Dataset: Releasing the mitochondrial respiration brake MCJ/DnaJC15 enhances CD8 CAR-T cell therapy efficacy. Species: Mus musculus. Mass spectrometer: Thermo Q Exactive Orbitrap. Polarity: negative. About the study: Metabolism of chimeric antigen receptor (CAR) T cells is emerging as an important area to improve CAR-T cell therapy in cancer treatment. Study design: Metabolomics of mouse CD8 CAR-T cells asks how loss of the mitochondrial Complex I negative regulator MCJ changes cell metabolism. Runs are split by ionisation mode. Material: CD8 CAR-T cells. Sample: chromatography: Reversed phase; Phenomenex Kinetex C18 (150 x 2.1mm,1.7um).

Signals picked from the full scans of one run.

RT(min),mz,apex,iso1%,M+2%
0.59,163.840,3.7e6,-,-
0.59,128.035,1.3e6,-,-
0.59,136.892,6.7e5,-,-
0.59,146.046,1.0e7,-,-
0.59,132.030,7.1e6,5,1
0.59,88.988,5.0e6,-,-
0.59,96.970,7.1e5,-,-
0.60,145.963,1.7e6,-,-
0.60,425.081,7.3e5,16,9
0.61,132.030,7.3e6,-,-
0.61,88.988,4.5e6,-,-
0.63,167.834,1.7e6,-,-
0.63,216.099,1.3e7,8,-
0.63,165.837,5.7e6,-,-
0.63,163.840,5.6e6,-,-
0.63,162.842,4.2e6,-,-
0.63,94.925,3.5e6,-,-
0.63,164.839,3.3e6,-,-
0.63,343.995,2.5e6,11,2
0.63,146.867,1.9e6,-,-
0.63,144.870,1.6e6,-,-
0.63,162.839,1.6e6,-,-
0.63,166.835,1.3e6,-,-
0.63,104.035,1.0e6,-,-
0.63,130.889,8.6e5,11,28
0.63,128.892,6.9e5,10,-
0.63,148.864,6.5e5,-,-
0.63,197.808,6.4e5,-,-
0.64,208.935,4.4e6,-,-
0.64,145.062,2.5e6,-,-
0.64,210.932,1.8e6,-,-
0.64,160.842,1.8e6,-,-
0.64,124.007,1.3e6,-,-
0.64,131.046,7.9e5,-,-
0.64,92.928,2.4e7,-,-
0.64,215.033,1.1e7,-,-
0.64,217.030,3.7e6,7,-
0.64,152.884,3.1e6,-,-
0.64,96.922,2.8e6,-,-
0.64,208.845,2.3e6,-,-
0.64,274.058,1.1e6,-,-
0.64,119.947,8.4e5,-,-
0.64,174.956,6.3e5,-,-
0.65,92.928,2.0e7,-,-
0.65,112.986,1.3e7,-,-
0.65,268.801,1.0e7,-,-
0.65,102.957,1.0e7,2,34
0.65,270.798,6.6e6,-,-
0.65,266.804,6.1e6,-,-
0.65,326.760,3.4e6,-,-
0.65,210.842,3.0e6,-,-
0.65,328.757,2.7e6,-,-
0.65,444.674,2.4e6,-,-
0.65,272.795,2.1e6,-,-
0.65,386.715,2.1e6,-,-
0.65,150.887,2.1e6,-,-
0.65,324.763,1.7e6,-,-
0.65,212.839,1.3e6,-,-
0.65,388.712,1.0e6,-,-
0.65,94.925,1.3e7,-,-
0.65,278.830,2.9e6,-,-
0.65,276.833,2.4e6,-,-
0.65,280.827,1.6e6,-,-
0.65,218.874,1.5e6,-,-
0.65,220.871,1.5e6,-,-
0.65,346.817,1.0e6,-,-
0.65,414.805,8.7e5,-,-
0.65,472.763,8.4e5,-,-
0.65,353.009,8.4e5,-,-
0.65,412.808,7.2e5,-,-
0.65,344.820,6.9e5,-,-
0.66,179.056,7.3e6,-,-
0.66,89.024,3.7e6,-,-
0.66,286.862,3.5e6,-,-
0.66,288.859,3.3e6,-,-
0.66,228.903,3.2e6,-,-
0.66,225.062,2.8e6,-,-
0.66,230.900,2.2e6,-,-
0.66,181.072,1.7e6,-,-
0.66,356.846,1.3e6,-,-
0.66,354.849,1.2e6,-,-
0.66,424.833,1.1e6,-,-
0.66,119.035,1.1e6,-,-
0.66,422.836,1.1e6,-,-
0.66,116.972,9.4e5,-,-
0.66,290.856,9.0e5,-,-
0.66,482.792,8.4e5,-,-
0.66,87.009,8.0e5,-,-
0.66,550.780,6.7e5,-,-
0.66,540.751,6.6e5,-,-
0.66,506.837,6.6e5,-,-
0.66,480.795,6.6e5,-,-
0.66,102.957,2.0e7,1,35
0.66,296.890,5.0e6,3,67
0.66,295.050,3.5e6,7,35
0.66,432.865,2.6e6,-,-
0.66,364.878,2.6e6,-,-
0.66,366.875,1.9e6,-,-
0.66,434.862,1.3e6,-,-
0.66,310.906,1.2e6,-,-
0.66,490.824,1.2e6,-,-
0.66,378.893,1.1e6,-,-
0.66,446.881,1.1e6,-,-
0.66,492.821,1.1e6,-,-
0.66,558.811,1.0e6,-,-
0.66,560.808,9.3e5,-,-
0.66,380.890,8.8e5,-,-
0.66,101.024,8.6e5,-,-
0.66,516.865,8.3e5,-,-
0.66,161.046,8.2e5,-,-
0.66,448.878,7.7e5,-,-
0.66,172.941,7.6e5,-,-
0.66,626.799,7.2e5,-,-
0.66,618.767,6.6e5,-,-
0.66,312.903,6.4e5,-,-
0.66,237.091,2.8e7,9,4
0.66,306.919,8.8e6,5,32
0.66,238.932,7.9e6,4,30
0.66,320.935,2.9e6,9,35
0.66,388.922,2.8e6,11,34
0.66,500.853,2.0e6,7,61
0.66,170.944,2.0e6,-,-
0.66,252.947,1.8e6,-,-
0.66,568.840,1.4e6,-,-
0.66,514.868,1.3e6,-,-
0.66,431.025,1.3e6,9,32
0.66,363.037,1.1e6,-,-
0.66,216.036,7.4e5,-,-
0.66,584.853,7.2e5,-,-
0.67,112.986,4.6e7,-,-
0.67,305.079,8.9e6,12,4
0.67,180.973,5.5e6,-,-
0.67,127.001,5.0e6,4,-
0.67,441.054,2.4e6,10,-
0.67,71.014,1.6e6,-,-
0.67,499.013,1.0e6,-,-
0.67,570.837,9.3e5,-,-
0.67,567.000,6.8e5,-,-
0.67,248.960,1.5e7,5,2
0.67,374.907,5.5e6,5,32
0.67,262.976,4.2e6,6,-
0.67,442.894,4.0e6,9,32
0.67,510.881,3.0e6,9,32
0.67,373.066,2.9e6,11,-
0.67,456.910,2.8e6,9,34
0.67,524.897,2.2e6,8,39
0.67,578.869,1.8e6,14,33
0.67,588.898,1.8e6,12,-
0.67,509.041,1.6e6,14,-
0.67,480.954,1.2e6,-,-
0.67,582.856,1.2e6,-,-
0.67,194.989,1.2e6,-,-
0.67,577.029,1.1e6,15,-
0.67,412.966,1.0e6,-,-
0.67,616.929,8.1e5,-,-
0.67,645.016,7.8e5,-,-
0.67,455.069,7.2e5,-,-
0.67,650.843,7.0e5,-,-
0.67,538.913,6.7e5,-,-
0.67,636.827,6.6e5,-,-
0.67,634.987,6.5e5,-,-
0.68,112.986,4.1e7,2,1
0.68,316.948,1.2e7,5,2
0.68,384.935,7.4e6,7,3
0.68,330.964,5.7e6,9,2
0.68,452.923,5.3e6,9,3
0.68,398.951,4.3e6,9,-
0.68,466.938,3.8e6,10,-
0.68,520.910,3.0e6,8,6
0.68,534.926,2.8e6,10,-
0.68,602.913,1.8e6,14,-
0.68,592.885,1.5e6,16,36
0.68,548.941,9.7e5,-,-
0.68,660.872,9.4e5,-,-
0.68,344.979,9.3e5,-,-
0.68,646.856,8.6e5,-,-
0.68,400.909,6.7e5,-,-
0.68,550.900,6.2e5,-,-
0.68,536.884,7.5e5,-,-
0.69,468.897,8.1e5,-,-
0.69,332.922,6.3e5,-,-
0.70,92.928,1.7e6,-,-
0.70,173.104,1.1e6,-,-
0.71,242.943,2.1e6,-,-
0.71,256.959,8.6e5,-,-
0.71,310.931,8.2e5,-,-
0.71,146.966,7.2e5,-,-
0.72,174.956,1.7e7,3,1
0.72,188.972,4.9e6,4,-
0.72,158.979,3.0e6,12,15
0.72,180.973,2.0e6,-,-
0.72,304.914,1.3e6,-,-
0.72,170.833,1.3e6,-,-
0.72,146.961,1.2e6,-,-
0.72,172.994,1.1e6,12,-
0.72,318.930,8.6e5,-,-
0.72,168.836,8.1e5,-,-
0.72,288.936,6.9e5,-,-
0.72,190.928,1.2e6,-,-
0.72,146.939,8.7e5,-,-
0.72,146.923,6.7e5,-,-
0.72,134.865,6.4e5,-,-
0.73,106.993,8.7e6,-,-
0.73,152.979,7.0e6,-,-
0.73,194.990,5.8e6,3,3
0.73,228.960,4.4e6,-,-
0.73,134.988,3.3e6,-,-
0.73,148.984,2.7e6,-,-
0.73,252.946,2.7e6,6,-
0.73,122.988,2.3e6,-,-
0.73,176.979,1.7e6,-,-
0.73,132.868,1.6e6,-,-
0.73,193.993,1.4e6,-,-
0.73,166.995,1.3e6,-,-
0.73,266.962,9.2e5,-,-
0.73,184.963,8.5e5,-,-
0.73,200.965,7.3e5,-,-
0.73,224.951,7.1e5,-,-
0.73,147.988,7.1e5,-,-
0.73,222.985,6.4e5,-,-
0.73,306.944,2.6e6,-,-
0.73,340.920,2.1e6,6,-
0.73,354.936,1.0e6,-,-
0.73,312.925,8.5e5,-,-
0.74,178.978,1.6e8,4,2
0.74,210.962,3.4e7,3,2
0.74,164.999,8.6e6,-,-
0.74,400.899,7.5e5,-,-
0.74,134.988,4.3e6,3,-
0.74,122.988,3.2e6,-,-
0.74,428.894,8.3e5,-,-
0.74,320.960,6.9e5,-,-
0.74,394.919,6.2e5,-,-
0.75,150.983,1.4e8,2,-
0.75,192.993,1.8e7,5,2
0.75,106.993,1.3e7,1,1
0.75,206.973,6.5e6,5,-
0.75,278.949,1.2e6,-,-
0.75,260.957,1.2e6,-,-
0.75,386.910,7.7e5,-,-
0.75,162.983,7.3e5,-,-
0.75,454.898,7.2e5,-,-
0.75,366.924,7.2e5,-,-
0.75,148.967,6.9e5,-,-
0.75,182.967,1.6e7,-,-
0.75,298.936,9.8e6,4,4
0.75,270.941,9.6e6,3,3
0.75,224.978,5.1e6,-,-
0.75,506.916,4.0e6,8,6
0.75,460.911,3.4e6,9,4
0.75,252.973,2.8e6,5,-
0.75,432.916,2.8e6,6,-
0.75,242.946,2.7e6,-,-
0.75,180.982,2.6e6,-,-
0.75,312.952,2.0e6,-,-
0.75,570.927,1.1e6,-,-
0.75,414.905,1.1e6,-,-
0.75,196.983,9.5e5,-,-
0.75,154.972,8.6e5,-,-
0.75,474.926,8.5e5,-,-
0.75,207.009,8.5e5,-,-
0.75,210.962,3.7e7,-,-
0.75,556.911,3.9e6,8,5
0.75,326.931,3.5e6,7,4
0.75,520.932,1.3e6,12,-
0.75,284.957,1.1e6,-,-
0.75,616.890,7.7e5,-,-
0.75,510.906,7.4e5,-,-
0.75,212.966,6.5e5,-,-
0.75,404.921,6.5e5,-,-
0.76,238.957,7.1e6,4,3
0.76,202.079,3.4e6,-,-
0.76,168.949,2.4e6,-,-
0.76,152.987,1.9e6,-,-
0.76,145.963,1.8e6,-,-
0.76,478.921,1.5e6,-,-
0.76,288.952,1.5e6,-,-
0.76,538.900,1.3e6,-,-
0.76,340.947,1.2e6,-,-
0.76,316.947,9.1e5,-,-
0.76,344.942,7.2e5,-,-
0.76,295.080,6.8e5,-,-
0.76,266.952,6.3e5,-,-
0.76,220.988,1.7e6,-,-
0.76,170.946,8.4e5,-,-
0.76,428.927,6.5e5,-,-
0.77,176.962,8.7e5,-,-
0.77,75.009,6.2e5,-,-
0.78,89.024,9.2e6,7,-
0.78,176.999,6.6e6,8,2
0.78,149.004,8.2e5,-,-
0.78,87.009,7.1e5,-,-
0.78,218.970,9.2e6,-,-
0.78,246.965,4.5e6,-,-
0.78,236.978,3.5e6,-,-
0.78,71.014,2.7e6,-,-
0.78,216.009,1.8e6,-,-
0.78,264.973,1.7e6,-,-
0.78,262.015,1.7e6,-,-
0.78,204.993,1.3e6,-,-
0.78,366.056,7.6e5,-,-
0.78,275.989,7.1e5,-,-
0.79,112.986,2.4e7,2,-
0.79,128.035,6.5e6,5,-
0.79,306.077,4.1e6,10,5
0.79,286.958,1.5e6,-,-
0.79,88.988,1.4e6,-,-
0.79,244.986,1.2e6,-,-
0.79,96.960,1.0e7,-,-
0.79,68.996,5.4e6,1,-
0.79,184.934,1.3e6,-,-
0.79,210.950,1.2e6,-,-
0.79,117.019,1.1e6,-,-
0.79,340.968,7.6e5,-,-
0.79,243.968,1.8e6,6,-
0.79,606.075,6.4e5,21,-
0.79,305.069,6.3e5,20,-
0.80,112.986,2.4e7,2,-
0.80,96.960,1.7e7,-,-
0.80,194.927,1.8e6,-,-
0.80,216.909,1.1e6,-,-
0.80,251.904,7.9e5,-,-
0.80,98.956,7.8e5,-,-
0.81,145.963,1.5e6,-,-
0.81,71.014,8.1e6,4,1
0.82,71.014,7.8e6,-,-
0.83,167.021,1.2e6,6,-
0.84,71.014,5.1e6,-,-
0.84,234.976,6.7e5,-,-
0.85,145.963,1.4e6,-,-
0.88,148.044,6.5e5,5,4
0.90,130.087,1.0e7,-,-
0.90,180.067,8.0e6,-,-
0.90,145.963,1.6e6,-,-
0.90,151.026,1.3e6,-,-
0.90,137.036,8.5e5,-,-
0.90,198.075,8.3e5,7,-
0.93,164.999,1.7e6,3,8
0.93,178.978,1.7e6,3,5
0.93,228.960,1.4e6,3,10
0.93,150.983,1.8e6,2,14
0.93,179.014,1.5e6,5,5
0.94,177.968,7.6e5,-,-
0.97,235.974,1.2e6,-,-
0.97,234.976,1.1e6,6,37
0.97,165.019,7.8e5,9,-
0.97,221.958,6.8e5,6,-
0.99,96.970,1.8e6,-,-
0.99,117.056,8.6e5,5,-
1.00,96.970,2.3e6,-,-
1.01,96.970,2.7e6,-,-
1.02,96.960,7.5e5,-,-
1.02,145.963,1.4e6,-,-
1.02,235.974,1.0e6,-,-
1.02,177.968,6.5e5,-,-
1.03,96.970,4.0e6,-,-
1.06,78.959,6.7e5,-,-
1.08,96.970,4.8e6,-,-
1.09,78.959,7.4e5,-,-
1.10,96.970,5.1e6,-,-
1.11,96.970,5.0e6,-,-
1.13,78.959,7.0e5,-,-
1.14,145.963,1.4e6,-,-
1.15,96.970,4.6e6,-,-
1.16,78.959,6.6e5,-,-
1.17,145.963,1.4e6,-,-
1.18,127.040,8.7e5,7,-
1.20,96.970,4.3e6,-,-
1.20,145.963,1.5e6,-,-
1.22,235.974,7.1e5,-,-
1.23,96.970,3.9e6,-,-
1.26,96.970,3.6e6,-,-
1.28,164.072,1.8e6,10,-
1.28,145.963,1.5e6,-,-
1.31,96.970,3.3e6,-,-
1.31,116.929,6.5e5,-,-
1.35,96.970,2.9e6,-,-
1.35,121.030,7.5e5,7,-
1.38,145.963,1.4e6,-,-
1.39,96.970,2.5e6,-,-
1.42,145.963,1.4e6,-,-
1.43,96.970,2.4e6,-,-
1.46,145.963,1.4e6,-,-
1.48,116.929,7.1e5,-,-
1.53,145.963,1.4e6,-,-
1.54,116.929,7.1e5,-,-
1.54,96.970,2.1e6,-,-
1.55,145.963,1.4e6,-,-
1.62,116.929,6.3e5,-,-
1.63,96.970,1.3e6,-,-
1.68,145.963,1.4e6,-,-
1.74,289.102,5.4e6,18,4
1.74,307.112,3.0e6,16,-
1.74,333.092,1.5e6,18,-
1.74,273.098,9.8e5,14,-
1.74,186.114,2.9e6,8,-
1.75,203.083,2.2e6,12,-
1.75,257.103,1.0e6,15,-
1.75,259.119,8.4e5,12,-
1.75,185.028,2.6e6,9,4
